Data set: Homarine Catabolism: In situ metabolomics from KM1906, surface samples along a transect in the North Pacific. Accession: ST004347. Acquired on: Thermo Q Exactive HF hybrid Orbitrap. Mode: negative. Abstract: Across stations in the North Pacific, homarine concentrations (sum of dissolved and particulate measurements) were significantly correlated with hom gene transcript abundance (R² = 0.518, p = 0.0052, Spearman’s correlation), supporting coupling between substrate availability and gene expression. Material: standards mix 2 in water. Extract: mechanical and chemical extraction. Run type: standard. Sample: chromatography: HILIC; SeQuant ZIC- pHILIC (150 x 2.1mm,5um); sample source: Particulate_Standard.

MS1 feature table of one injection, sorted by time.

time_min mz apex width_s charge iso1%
2.99 78.918 2.3e5 9 - -
2.99 393.911 8.9e4 27 - -
2.99 470.888 6.7e4 20 - -
3.00 146.024 8.4e4 49 - -
3.02 114.935 3.3e5 14 - -
3.02 474.285 1.0e5 44 - -
3.02 238.127 7.1e4 5 - -
3.02 157.974 6.5e4 12 - -
3.02 286.970 6.3e4 11 - -
3.03 162.950 2.2e5 18 - -
3.03 82.960 1.0e5 23 - -
3.03 151.039 6.4e4 5 - -
3.03 99.044 6.2e4 5 - -
3.03 141.937 5.8e4 9 - -
3.03 496.885 5.6e4 6 - -
3.06 304.926 1.9e5 12 - -
3.06 316.930 1.4e5 15 - -
3.06 326.187 7.6e4 24 - -
3.09 141.967 2.6e5 15 - -
3.09 394.907 1.0e5 17 - -
3.09 185.154 6.6e4 10 - -
3.11 211.911 1.3e5 11 - -
3.11 315.933 1.2e5 14 - -
3.11 122.975 8.2e4 9 - -
3.12 212.235 1.1e5 5 - -
3.12 292.192 7.2e4 43 - -
3.14 392.911 4.3e5 22 - -
3.14 212.239 8.0e4 14 - -
3.14 165.018 5.8e4 11 - -
3.15 174.954 6.5e4 12 - -
3.15 61.036 5.8e4 9 - -
3.17 136.990 2.0e5 18 - -
3.18 158.016 5.8e4 8 - -
3.18 238.127 5.5e4 5 - -
3.20 65.997 1.0e5 14 - -
3.20 369.301 9.2e4 53 - -
3.20 241.217 8.5e4 41 - -
3.23 113.060 1.7e5 49 - -
3.23 157.011 1.1e5 18 - -
3.23 221.154 9.7e4 147 - -
